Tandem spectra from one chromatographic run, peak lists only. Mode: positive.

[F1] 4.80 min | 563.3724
ProductMz Int.
110.061 4
225.900 4
241.890 5
249.056 4
252.033 3
268.167 3
305.048 4
334.354 3
337.111 3
338.116 4
430.280 4
452.211 5
462.421 5
497.029 5
499.895 5
542.966 4
561.355 4
563.377 100

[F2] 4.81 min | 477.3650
ProductMz Int.
96.919 9
101.950 15
128.063 11
132.080 12
144.081 12
147.087 12
187.797 10
188.944 13
201.086 12
250.177 100
250.919 13
251.178 19
264.141 9
349.133 11
358.130 10
374.876 14
394.134 12
456.202 14

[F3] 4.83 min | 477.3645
ProductMz Int.
144.085 14
155.062 15
160.103 14
175.072 18
182.064 17
189.122 17
200.133 14
202.069 15
207.114 15
228.131 15
250.176 100
251.181 46
251.225 17
268.174 17
281.056 14
305.138 16
330.854 15
346.142 20

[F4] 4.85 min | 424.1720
ProductMz Int.
100.027 23
103.052 15
118.072 27
145.057 27
146.025 16
177.061 17
203.075 21
210.049 20
226.999 19
245.117 15
257.079 19
265.090 19
287.152 22
359.997 20
360.118 16
403.211 17
422.230 22
424.175 100

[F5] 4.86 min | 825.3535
ProductMz Int.
310.944 4
402.197 10
407.474 4
423.814 5
424.172 100
425.175 27
426.172 10
440.142 5
458.152 5

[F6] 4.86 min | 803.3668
ProductMz Int.
112.076 4
128.072 21
140.067 6
142.086 9
170.081 9
171.089 4
189.049 4
217.124 8
245.116 11
273.114 11
346.128 6
384.187 5
402.194 100
403.194 33
404.200 8

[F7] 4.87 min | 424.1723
ProductMz Int.
142.082 95
150.055 69
152.040 73
161.960 73
162.064 88
185.049 81
186.036 73
196.021 78
201.052 71
203.070 92
204.055 88
207.040 69
219.977 92
256.747 100
285.074 80
318.070 71
386.122 76
392.137 76

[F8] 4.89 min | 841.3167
ProductMz Int.
166.015 18
168.032 20
186.044 20
206.070 19
226.061 16
338.171 17
402.199 19
424.167 16
440.143 30
440.237 19
441.144 63
441.503 22
444.138 18
446.143 17
449.143 19
456.143 17
458.153 100
841.311 49

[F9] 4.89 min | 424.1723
ProductMz Int.
121.051 53
126.086 56
130.087 60
138.027 64
138.955 56
140.067 58
146.872 54
149.029 62
150.052 93
203.075 55
269.029 56
273.115 55
280.173 71
349.099 63
402.199 53
403.180 82
403.207 58
424.171 100

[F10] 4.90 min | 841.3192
ProductMz Int.
176.159 16
202.033 18
283.142 18
333.110 17
367.116 16
368.915 18
402.216 19
404.455 21
411.191 19
423.339 20
424.174 18
440.137 91
444.146 16
448.157 19
458.149 100
460.164 20
478.167 17
841.322 25

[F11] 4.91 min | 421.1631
ProductMz Int.
112.075 48
114.053 55
114.969 49
126.094 51
128.071 72
142.083 55
151.075 55
166.023 58
173.100 50
184.028 100
220.042 58
241.040 52
245.121 50
346.190 47
349.104 51
398.167 63
402.199 51
412.137 49

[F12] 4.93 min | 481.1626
ProductMz Int.
115.006 47
146.025 49
160.101 68
167.022 43
177.992 48
185.036 51
245.073 52
269.087 56
281.173 44
313.050 55
331.075 47
368.082 41
440.149 100
458.149 86
459.168 57
460.151 42
462.134 42
474.054 47

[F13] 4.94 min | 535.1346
ProductMz Int.
168.052 10
231.044 13
233.933 9
242.035 11
244.970 9
257.082 9
263.003 9
276.136 8
278.929 10
278.998 9
279.064 100
280.064 23
285.057 12
294.064 26
297.078 21
298.063 8
326.873 9
412.859 11

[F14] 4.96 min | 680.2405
ProductMz Int.
231.231 44
234.993 42
257.073 39
279.054 37
283.031 34
288.911 30
289.084 38
313.028 44
329.054 48
382.042 30
402.176 29
424.169 100
425.126 35
426.206 32
463.226 30
480.978 48
507.153 53
569.072 31

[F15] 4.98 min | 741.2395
ProductMz Int.
102.032 5
143.066 5
165.052 8
166.059 6
181.070 9
227.078 7
237.088 5
253.069 5
257.081 15
281.090 6
282.105 5
283.109 7
299.084 7
300.089 7
485.059 5
485.170 100
486.172 32
487.178 8

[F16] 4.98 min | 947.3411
ProductMz Int.
166.048 5
227.074 5
238.107 6
281.082 4
282.097 9
283.106 4
299.087 12
314.088 5
485.170 100
486.172 44
486.248 4
487.170 7
507.168 5

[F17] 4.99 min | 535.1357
ProductMz Int.
156.869 4
191.073 4
199.172 5
257.079 7
273.270 5
279.005 4
279.064 100
280.068 17
282.070 5
294.064 18
297.076 12
298.060 5
406.114 5
501.753 4

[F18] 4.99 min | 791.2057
ProductMz Int.
279.065 100
280.068 17
297.075 10
298.077 5

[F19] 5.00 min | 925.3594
ProductMz Int.
130.064 13
159.093 11
186.083 8
188.071 21
205.092 11
213.105 8
214.107 16
231.101 21
417.182 51
418.187 11
453.944 9
463.188 35
464.195 16
565.970 13
677.977 12
789.990 13
922.008 100
923.008 27

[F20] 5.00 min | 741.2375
ProductMz Int.
102.945 11
108.046 12
165.058 11
181.076 44
228.081 18
237.098 10
238.102 20
257.078 14
271.076 15
282.095 25
283.107 16
303.087 10
431.437 11
485.168 100
485.985 14
486.174 68
520.175 11
537.162 10

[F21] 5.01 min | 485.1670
ProductMz Int.
108.047 42
124.007 47
157.081 52
160.094 42
165.049 69
166.048 72
167.071 48
170.094 52
182.056 71
188.073 100
205.088 43
210.078 43
227.080 60
233.069 50
238.104 44
281.085 65
299.094 87
485.168 59

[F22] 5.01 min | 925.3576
ProductMz Int.
130.065 10
187.061 7
188.071 26
203.071 5
205.092 5
214.107 7
231.102 31
417.182 28
418.184 11
433.937 5
463.186 39
464.189 9
565.964 7
677.982 9
789.992 12
791.000 6
922.010 100
923.005 44

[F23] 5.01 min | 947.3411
ProductMz Int.
144.076 5
166.042 6
210.052 6
227.074 6
260.104 6
276.126 7
282.105 15
299.092 7
350.332 5
405.761 6
463.190 5
464.195 7
485.103 8
485.170 100
486.171 32
487.172 8
488.805 5
709.239 6

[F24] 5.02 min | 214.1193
ProductMz Int.
95.086 44
109.109 40
116.907 44
132.905 53
144.078 100
148.957 44
169.070 36
171.030 48
176.151 12
183.096 37

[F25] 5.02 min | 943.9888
ProductMz Int.
166.043 7
232.107 7
276.126 10
282.094 13
299.086 13
321.027 8
375.115 8
418.194 11
431.164 8
431.230 9
454.992 7
463.190 7
484.972 9
485.171 100
486.172 32
507.143 12
519.136 8
680.677 8

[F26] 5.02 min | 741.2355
ProductMz Int.
165.052 43
166.043 41
197.104 39
217.082 60
228.077 37
231.105 39
277.014 41
314.086 35
336.994 35
358.044 40
429.034 42
481.992 55
485.160 100
486.159 39
507.159 41
516.125 36
537.411 38
548.081 43

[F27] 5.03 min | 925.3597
ProductMz Int.
130.066 30
158.093 10
159.093 16
188.071 47
205.090 15
213.102 11
214.110 20
231.104 50
232.106 14
417.181 63
418.185 16
463.188 44
464.187 12
565.961 10
677.980 15
789.990 17
922.013 100
923.010 25

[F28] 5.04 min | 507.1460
ProductMz Int.
130.016 39
174.018 39
201.078 41
202.038 39
215.051 56
218.051 60
233.161 51
237.099 100
247.044 38
249.081 57
250.179 51
251.184 38
290.043 56
300.089 43
303.072 44
336.081 39
505.358 41
507.146 73

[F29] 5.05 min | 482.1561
ProductMz Int.
112.009 80
117.055 51
130.065 70
143.068 52
146.060 80
147.066 61
170.058 79
181.073 75
182.089 50
188.067 69
203.106 54
215.046 94
227.078 57
231.101 100
271.065 60
282.093 76
299.093 98
419.116 63

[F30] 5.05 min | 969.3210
ProductMz Int.
190.024 11
214.110 15
237.105 21
249.054 23
250.995 12
400.263 11
409.059 11
443.077 12
469.135 11
485.172 11
507.152 100
508.164 18
509.162 14
510.115 14
510.156 12
512.226 11
525.140 15
672.848 12

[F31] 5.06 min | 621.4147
ProductMz Int.
121.106 1
123.961 1
143.036 2
156.072 2
210.104 2
231.098 2
242.098 2
259.924 2
271.165 1
273.010 1
273.174 2
332.202 2
373.278 2
397.361 2
472.456 2
519.109 1
601.363 2
621.419 100

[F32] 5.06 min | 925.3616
ProductMz Int.
188.069 12
205.095 7
214.109 8
231.103 11
250.911 5
417.180 12
418.184 10
454.945 6
463.188 15
464.193 8
465.195 6
565.963 6
658.967 7
677.991 9
789.981 9
922.009 100
922.142 5
923.016 38

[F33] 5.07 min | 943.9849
ProductMz Int.
181.080 34
200.874 28
229.009 40
231.092 40
247.037 29
299.091 28
467.176 34
485.165 100
487.100 31
491.811 31
564.027 28
590.146 34
653.062 28
704.919 29
708.884 29
712.677 29
938.560 30
943.986 53

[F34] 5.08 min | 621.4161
ProductMz Int.
140.076 3
313.208 4
363.131 4
371.235 4
379.421 3
392.197 3
411.841 3
434.215 3
434.825 4
454.796 3
466.488 4
544.995 4
547.945 4
559.334 4
597.766 4
602.813 3
603.312 4
621.418 100

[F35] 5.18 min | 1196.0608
ProductMz Int.
107.968 21
210.014 15
234.289 19
275.068 100
276.066 27
277.796 14
293.081 18
455.879 16
516.763 18
529.477 18
577.895 14
594.758 15
630.599 15
733.286 19
764.230 15
923.282 14
943.998 49
944.983 17

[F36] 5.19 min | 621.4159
ProductMz Int.
133.984 36
142.955 22
241.872 36
257.076 23
284.873 20
290.891 22
325.019 29
359.076 19
359.948 19
367.097 19
407.117 25
438.914 21
460.720 25
483.159 21
565.394 20
619.315 25
619.404 86
621.414 100

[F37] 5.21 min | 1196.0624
ProductMz Int.
243.928 20
275.072 100
276.074 25
327.024 22
349.989 22
458.019 20
481.196 21
481.843 18
512.843 18
516.971 26
588.836 18
598.993 23
599.865 22
705.486 21
706.792 19
837.978 19
943.983 20
1192.606 19

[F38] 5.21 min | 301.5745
ProductMz Int.
130.007 69
133.009 97
149.136 68
165.021 63
170.021 77
182.043 86
193.062 72
210.058 65
215.040 75
253.088 100
266.021 62
274.060 86
282.045 72
283.062 78
285.034 65
290.073 63
294.012 60
295.030 65

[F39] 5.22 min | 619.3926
ProductMz Int.
185.079 85
239.075 92
282.914 100
290.175 87
312.005 83
323.034 83
324.004 91
339.244 75
339.846 83
341.061 74
345.058 75
352.884 89
357.073 98
363.028 81
365.075 85
365.205 83
366.137 75
369.095 89

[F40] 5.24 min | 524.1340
ProductMz Int.
117.836 6
120.041 5
186.131 6
205.100 6
253.082 6
266.034 7
272.070 8
275.070 100
275.162 7
276.072 9
281.064 12
290.069 14
291.081 6
293.074 17
353.951 6
363.142 6
407.093 5
408.102 6

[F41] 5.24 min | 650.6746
ProductMz Int.
136.963 43
180.863 70
202.109 53
217.076 42
226.945 38
261.093 48
275.086 33
290.068 100
356.037 48
360.878 67
373.217 44
384.880 49
391.051 37
398.254 43
407.102 48
436.994 37
520.739 37
565.107 54

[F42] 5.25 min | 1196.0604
ProductMz Int.
157.843 11
208.905 13
244.890 15
266.999 13
273.145 11
275.069 100
276.071 18
276.097 11
293.075 21
569.078 13
760.751 12
804.066 12
888.717 13
925.425 17
942.730 18
943.861 12
943.992 74
991.086 12

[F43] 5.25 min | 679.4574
ProductMz Int.
97.007 5
133.984 5
149.086 5
276.083 5
301.907 5
302.983 4
330.931 4
352.899 5
358.865 4
450.841 4
453.863 4
509.019 4
537.241 5
551.165 4
562.384 6
636.576 4
638.260 4
679.458 100

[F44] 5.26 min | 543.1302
ProductMz Int.
131.081 45
166.079 40
195.086 43
201.883 41
223.117 67
248.909 48
249.006 55
274.911 51
292.043 100
298.882 46
311.924 48
314.937 43
340.165 57
341.135 58
342.924 46
416.008 66
442.479 56
517.184 53

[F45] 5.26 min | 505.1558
ProductMz Int.
185.990 20
186.064 13
189.081 17
236.240 17
238.064 11
242.082 18
250.188 27
251.121 11
253.088 100
254.092 33
255.165 20
255.267 14
261.103 15
291.020 18
449.781 20
454.873 20
503.279 17
503.368 11

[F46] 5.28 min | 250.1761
ProductMz Int.
115.100 9
121.035 10
125.858 6
141.091 6
147.085 8
159.035 8
165.067 7
178.053 6
178.925 9
182.078 6
182.957 6
184.144 8
196.060 10
210.069 100
212.235 8
225.078 10
235.116 7
238.063 19

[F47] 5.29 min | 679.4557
ProductMz Int.
124.078 3
137.049 2
208.992 3
256.894 2
284.698 2
322.984 2
356.994 3
374.926 3
470.969 3
531.402 2
537.618 3
549.255 2
552.235 3
633.296 2
634.985 3
648.168 2
677.600 2
679.460 100

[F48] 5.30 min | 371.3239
ProductMz Int.
95.090 18
100.109 14
107.087 12
164.003 21
164.996 15
169.886 15
181.211 17
191.084 16
204.097 14
211.211 9
211.239 7
233.100 15
251.916 7
268.263 100
269.267 47
291.115 13
313.740 18

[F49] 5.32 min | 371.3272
ProductMz Int.
116.971 36
130.091 30
149.102 23
157.051 30
211.208 27
221.867 30
225.933 25
251.130 30
268.264 100
269.259 33
271.289 7
294.896 23
312.023 40

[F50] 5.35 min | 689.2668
ProductMz Int.
133.979 8
237.165 9
258.872 7
277.070 11
284.292 8
329.162 10
333.990 8
335.180 10
335.235 8
400.235 9
430.907 9
437.191 100
438.199 45
439.131 9
440.216 8
453.168 9
485.160 9
563.815 8

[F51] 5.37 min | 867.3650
ProductMz Int.
453.168 100
454.173 26
455.169 17

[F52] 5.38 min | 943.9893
ProductMz Int.
194.095 38
220.863 41
221.126 45
271.181 70
360.979 37
431.164 56
437.195 41
438.191 57
488.259 37
507.914 44
545.059 56
546.724 41
601.870 44
628.800 44
654.007 37
725.657 37
740.281 54
943.984 100

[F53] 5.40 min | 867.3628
ProductMz Int.
134.992 8
178.962 7
252.226 6
370.426 7
382.992 7
431.469 7
445.989 7
450.802 7
453.169 100
453.232 14
453.845 6
454.172 39
455.167 16
456.171 9
529.343 6
531.204 7
689.720 9
770.509 7

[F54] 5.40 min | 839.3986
ProductMz Int.
159.095 20
182.193 15
270.873 16
310.011 16
356.670 15
375.091 14
401.873 18
428.284 14
437.190 100
438.197 49
438.422 15
481.995 15
518.891 20
577.135 14
590.334 16
664.068 14
681.029 19
695.666 14

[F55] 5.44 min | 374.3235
ProductMz Int.
111.120 35
157.895 23
159.138 12
160.063 17
177.952 18
185.117 23
192.137 25
237.024 37
239.023 19
255.232 100
256.239 23
256.247 30
269.264 20
314.919 30
317.170 18
319.193 33
360.197 33

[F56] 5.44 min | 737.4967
ProductMz Int.
107.962 18
158.965 17
324.341 13
356.813 15
376.110 18
380.279 17
401.231 13
426.876 16
438.189 17
498.992 13
533.170 15
551.034 14
554.759 16
558.017 18
565.104 15
649.010 16
701.072 15
737.502 100

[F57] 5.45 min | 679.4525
ProductMz Int.
165.098 42
224.890 47
232.134 44
255.117 41
261.112 37
278.214 35
294.056 38
329.184 42
341.176 32
436.903 34
481.838 33
489.215 37
494.822 37
565.130 31
570.979 48
657.311 36
677.445 66
679.458 100

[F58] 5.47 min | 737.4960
ProductMz Int.
210.035 9
325.271 10
326.283 9
330.207 9
331.173 10
357.174 9
364.854 12
412.197 16
424.950 9
434.871 9
464.508 9
468.140 8
531.976 9
559.673 10
574.003 9
617.108 8
724.796 11
737.503 100

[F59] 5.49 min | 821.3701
ProductMz Int.
160.075 7
161.107 10
163.123 17
193.014 4
203.118 6
221.082 8
249.077 14
355.130 11
356.139 4
368.149 4
411.193 100
412.196 19
413.201 4

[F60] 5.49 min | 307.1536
ProductMz Int.
104.049 47
106.067 77
119.073 47
120.082 86
132.081 100
145.073 28
153.015 38
159.091 32
160.075 82
160.101 56
161.101 40
165.029 30
175.138 29
178.067 35
193.073 29
202.104 33
212.102 41
229.112 29

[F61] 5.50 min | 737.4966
ProductMz Int.
160.096 6
163.122 7
167.885 6
240.919 7
316.865 6
324.223 6
329.119 6
329.155 5
411.171 5
441.905 6
445.469 6
455.160 6
471.151 5
484.166 7
547.209 5
565.134 5
594.089 6
737.503 100

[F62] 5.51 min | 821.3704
ProductMz Int.
128.131 14
153.919 12
160.075 13
161.109 22
163.122 28
164.125 12
175.127 17
176.127 21
249.073 45
249.116 12
355.128 14
393.185 17
410.327 17
411.191 100
411.279 18
411.332 24
412.194 46
413.256 15

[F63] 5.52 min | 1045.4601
ProductMz Int.
227.107 15
386.757 16
424.893 14
455.159 14
456.156 26
465.126 14
478.563 21
616.435 15
635.280 100
636.286 83
637.263 34
648.406 15
681.050 14
750.984 14
774.930 20
775.052 17
878.930 15
955.810 14

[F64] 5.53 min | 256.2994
ProductMz Int.
121.025 28
127.065 44
133.096 42
135.938 26
149.010 31
168.050 31
191.797 38
199.045 16
210.066 18
211.040 22
211.074 31
212.059 31
213.055 26
214.054 9
241.062 39
254.107 20
256.296 100

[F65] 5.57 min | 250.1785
ProductMz Int.
107.081 16
133.064 46
149.059 57
151.009 48
151.038 29
161.042 33
210.072 100
233.124 42

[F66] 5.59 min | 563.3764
ProductMz Int.
159.098 19
217.105 24
227.902 23
248.943 27
256.161 21
292.927 17
309.160 18
322.248 27
328.014 18
337.108 33
352.974 21
359.253 23
384.930 24
386.979 23
408.029 31
411.982 21
436.969 21
563.379 100

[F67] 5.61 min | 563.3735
ProductMz Int.
108.874 25
108.994 11
156.079 44
160.963 23
278.911 44
283.132 27
320.852 38
337.109 50
338.303 50
357.178 25
362.896 23
365.166 45
411.211 38
453.108 18
473.122 37
531.273 27
545.185 50
563.379 100

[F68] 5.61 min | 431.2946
ProductMz Int.
132.988 42
133.061 28
180.925 32
183.116 45
210.958 57
234.954 28
236.969 38
263.129 57
274.073 54
286.993 59
301.841 24
343.138 43
367.200 23
379.123 24
386.173 35
386.228 24
395.099 49
431.295 100

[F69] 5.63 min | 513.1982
ProductMz Int.
105.062 33
162.975 30
167.083 31
207.140 43
224.934 53
238.086 100
239.063 38
239.082 29
253.090 71
254.093 40
255.114 33
289.087 39
289.910 30
309.113 37
310.123 30
311.130 27
320.097 29
484.209 29

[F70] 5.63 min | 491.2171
ProductMz Int.
117.068 26
130.064 70
133.080 27
143.068 41
158.084 35
159.088 32
168.080 32
171.113 25
185.110 30
203.110 33
205.086 31
213.105 32
214.113 59
215.111 29
216.104 30
231.103 100
242.116 31
417.186 31

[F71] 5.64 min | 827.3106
ProductMz Int.
129.985 36
237.079 39
238.082 100
275.128 35
308.929 41
309.132 52
322.380 48
335.158 37
337.105 88
338.110 55
358.172 48
404.883 45
419.828 34
437.191 36
485.120 47
511.887 39
513.198 72
522.898 43

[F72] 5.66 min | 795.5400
ProductMz Int.
107.970 16
133.979 12
211.031 12
238.088 10
255.107 11
264.177 16
288.912 14
320.917 12
323.167 11
343.119 15
441.152 13
456.972 15
513.204 12
516.043 14
528.767 13
772.616 17
790.795 11
795.539 100

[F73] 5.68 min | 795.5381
ProductMz Int.
117.049 10
258.127 11
293.944 11
332.969 11
400.846 8
431.147 11
452.990 8
465.208 8
512.127 8
513.131 8
516.903 8
550.908 9
567.138 8
600.841 10
604.789 10
720.719 8
761.371 8
795.541 100

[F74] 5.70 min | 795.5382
ProductMz Int.
133.984 5
209.023 5
238.946 9
372.782 7
374.382 5
409.083 6
463.119 6
499.806 8
504.918 7
511.329 6
537.849 9
601.817 6
606.891 8
688.028 5
721.557 6
789.984 5
793.579 13
795.544 100

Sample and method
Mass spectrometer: maXis
Run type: standard
Method: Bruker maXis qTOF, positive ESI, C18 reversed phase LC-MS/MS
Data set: NIH Natural Products Library
Accession: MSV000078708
